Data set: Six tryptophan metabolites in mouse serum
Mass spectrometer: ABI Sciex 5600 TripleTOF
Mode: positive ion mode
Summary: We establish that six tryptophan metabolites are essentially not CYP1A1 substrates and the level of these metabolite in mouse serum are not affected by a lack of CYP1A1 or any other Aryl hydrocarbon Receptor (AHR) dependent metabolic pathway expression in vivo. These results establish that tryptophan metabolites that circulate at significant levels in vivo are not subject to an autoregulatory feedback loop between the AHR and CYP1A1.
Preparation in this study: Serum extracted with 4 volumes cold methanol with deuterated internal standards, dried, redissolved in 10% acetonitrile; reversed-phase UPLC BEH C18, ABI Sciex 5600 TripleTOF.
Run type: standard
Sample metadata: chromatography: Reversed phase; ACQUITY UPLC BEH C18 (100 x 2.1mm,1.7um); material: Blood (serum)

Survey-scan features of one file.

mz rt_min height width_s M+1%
348.886 0.13 1.8e2 16 -
156.040 0.17 8.5e1 18 -
218.927 0.26 1.4e2 18 -
90.902 0.26 5.2e1 47 -
333.810 0.30 1.8e2 23 -
291.859 0.30 1.5e2 13 -
173.079 0.30 9.1e1 39 -
172.978 0.30 7.4e1 23 -
447.295 0.30 4.7e1 13 -
141.937 0.30 3.6e1 31 -
259.892 0.35 6.8e1 18 -
152.963 0.35 3.5e1 23 -
275.889 0.43 1.9e2 73 -
294.861 0.43 1.5e2 47 -
276.856 0.43 4.3e1 21 -
188.939 0.43 3.8e1 21 -
136.061 0.48 9.1e1 31 -
353.833 0.48 7.1e1 23 -
292.101 0.48 5.8e1 21 -
191.106 0.48 4.9e1 26 -
129.971 0.48 4.8e1 21 -
177.054 0.48 4.7e1 41 -
54.946 0.48 3.7e1 28 -
157.967 0.52 1.3e2 18 -
193.919 0.52 1.3e2 78 -
393.296 0.52 1.2e2 39 -
253.179 0.52 1.0e2 23 -
245.890 0.52 9.8e1 21 -
184.060 0.52 9.4e1 13 -
223.909 0.56 7.5e1 31 -
372.104 0.56 6.7e1 26 -
210.922 0.56 4.7e1 23 -
445.119 0.56 4.5e1 23 -
140.962 0.61 1.3e2 10 -
326.837 0.61 5.7e1 18 -
69.045 0.61 5.4e1 18 -
183.075 0.61 5.3e1 18 -
293.855 0.65 1.5e2 10 -
147.951 0.65 8.0e1 26 -
185.115 0.65 8.0e1 28 -
144.959 0.65 7.1e1 18 -
181.091 0.65 6.9e1 23 -
150.930 0.65 5.4e1 23 -
263.899 0.69 4.7e1 18 -
193.121 0.74 6.9e1 23 -
142.989 0.74 4.4e1 23 -
385.315 0.78 1.4e2 13 -
239.089 0.78 1.2e2 44 -
113.940 0.78 5.7e1 41 -
201.886 0.78 5.6e1 23 -
250.188 0.78 5.4e1 23 -
382.786 0.82 1.1e2 28 -
186.983 0.82 8.5e1 23 -
141.518 0.82 6.6e1 21 -
263.865 0.82 6.0e1 28 -
90.946 0.82 5.4e1 65 -
94.965 0.82 4.3e1 49 -
153.129 0.82 4.1e1 23 -
84.959 0.87 9.7e2 10 -
110.008 0.87 4.9e2 10 -
56.965 0.87 2.2e2 10 -
230.890 0.87 2.0e2 13 -
125.987 0.87 1.7e2 18 -
61.007 0.87 1.7e2 10 -
219.898 0.87 1.6e2 10 -
161.010 0.87 1.4e2 16 -
237.863 0.87 1.4e2 10 -
328.817 0.87 1.4e2 16 -
127.039 0.87 1.2e2 18 -
95.973 0.87 1.1e2 13 -
313.876 0.87 1.1e2 13 -
315.842 0.87 1.0e2 16 -
235.172 0.87 1.0e2 18 -
68.983 0.87 9.7e1 8 -
129.053 0.87 9.5e1 52 -
134.941 0.87 9.0e1 13 -
241.253 0.87 7.1e1 16 -
171.099 0.87 5.1e1 47 -
123.043 0.87 3.3e1 26 -
287.887 0.91 1.1e2 18 -
114.091 0.91 1.0e2 10 -
262.860 0.91 9.4e1 18 -
295.836 0.91 8.8e1 21 -
392.817 0.91 5.5e1 36 -
437.344 0.91 4.4e1 23 -
69.044 0.91 4.3e1 31 -
191.106 0.91 3.9e1 16 -
245.894 0.95 1.2e2 36 -
408.789 0.95 8.9e1 28 -
107.950 0.95 4.3e1 44 -
288.917 0.95 3.3e1 18 -
281.049 0.99 3.9e1 26 -
413.765 0.99 3.7e1 26 -
196.915 1.04 1.2e2 26 -
341.840 1.04 6.7e1 18 -
412.761 1.04 6.0e1 10 -
218.866 1.04 4.0e1 23 -
311.879 1.08 5.4e1 16 -
183.074 1.08 5.3e1 10 -
238.937 1.08 4.8e1 54 -
